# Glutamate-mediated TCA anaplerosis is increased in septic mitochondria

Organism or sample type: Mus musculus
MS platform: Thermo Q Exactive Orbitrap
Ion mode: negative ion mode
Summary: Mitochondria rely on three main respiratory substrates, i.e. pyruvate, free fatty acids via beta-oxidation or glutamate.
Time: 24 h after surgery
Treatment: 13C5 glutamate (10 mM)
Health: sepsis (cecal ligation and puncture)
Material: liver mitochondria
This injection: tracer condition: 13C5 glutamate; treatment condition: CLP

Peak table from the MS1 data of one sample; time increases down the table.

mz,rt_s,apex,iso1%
254.250,1743,2.3e5,-
285.208,1743,1.2e6,19
257.241,1744,2.3e6,-
352.250,1744,5.0e5,25
477.397,1744,4.5e5,33
257.132,1744,3.6e5,22
354.266,1744,2.0e5,-
238.146,1745,4.8e5,14
149.061,1745,3.4e5,-
255.199,1745,5.1e5,17
335.224,1745,2.7e5,-
441.372,1746,5.0e5,-
287.224,1746,2.9e5,-
302.235,1746,4.6e5,17
129.092,1746,2.1e5,-
580.364,1748,2.6e6,-
358.240,1748,2.3e6,23
332.191,1748,6.9e5,20
383.256,1749,1.8e6,20
115.921,1749,1.2e6,-
255.241,1749,1.1e6,17
252.198,1749,3.1e5,-
359.085,1749,2.6e5,-
419.233,1749,2.4e5,-
311.199,1749,2.4e5,-
270.209,1749,2.2e5,-
351.266,1749,4.9e6,21
128.108,1749,1.7e6,8
315.255,1749,1.1e6,24
229.182,1749,3.2e5,-
607.507,1749,2.9e5,38
243.198,1749,2.4e5,-
283.273,1749,2.0e5,-
222.151,1750,1.2e6,15
361.251,1750,3.2e5,31
208.135,1750,2.2e5,-
583.473,1750,2.1e5,-
361.239,1752,8.3e5,26
355.309,1752,2.5e5,-
415.331,1752,2.2e5,-
269.213,1753,6.9e5,14
272.224,1753,2.8e5,-
256.230,1753,2.2e5,-
354.175,1754,1.8e6,20
255.227,1754,9.9e5,15
423.324,1754,7.5e5,26
266.214,1754,4.5e5,17
283.257,1754,2.1e5,-
326.235,1754,5.9e5,21
241.182,1755,6.2e5,18
365.282,1755,2.9e5,28
522.455,1755,2.8e5,31
251.166,1756,3.0e5,24
354.266,1757,4.1e5,-
356.191,1757,3.3e5,18
255.228,1757,1.0e6,-
581.367,1757,7.9e5,-
371.329,1758,1.6e6,22
129.092,1758,2.5e5,-
255.243,1758,3.1e5,-
255.241,1759,7.3e5,-
369.277,1759,5.5e5,-
387.253,1760,4.2e5,-
399.324,1760,4.2e5,-
337.287,1760,3.4e5,-
288.219,1761,8.0e5,18
243.191,1761,5.4e5,17
228.161,1761,3.4e5,-
255.228,1761,6.2e5,-
335.224,1761,2.4e5,-
96.960,1762,2.3e6,-
266.149,1762,1.2e6,-
347.152,1762,1.8e6,17
79.957,1762,6.6e5,-
529.355,1762,3.0e5,-
79.956,1762,2.5e5,-
660.456,1762,2.0e5,-
716.517,1762,2.0e5,-
597.424,1762,2.0e5,-
732.512,1763,2.7e5,44
760.480,1763,2.1e5,41
95.952,1763,2.0e5,-
302.235,1764,2.3e6,15
375.267,1764,3.3e5,27
293.213,1764,2.5e5,-
492.281,1764,2.1e5,27
265.157,1765,1.1e6,-
265.159,1765,4.2e5,-
356.191,1765,5.2e5,17
185.155,1767,7.0e5,16
415.356,1768,4.9e5,28
415.319,1768,2.0e5,-
309.154,1769,7.5e5,20
142.124,1769,8.4e5,9
299.235,1769,3.4e5,19
346.261,1770,8.5e5,19
269.213,1771,2.6e6,17
299.150,1771,2.6e6,18
429.372,1771,3.7e5,27
479.387,1771,3.2e5,-
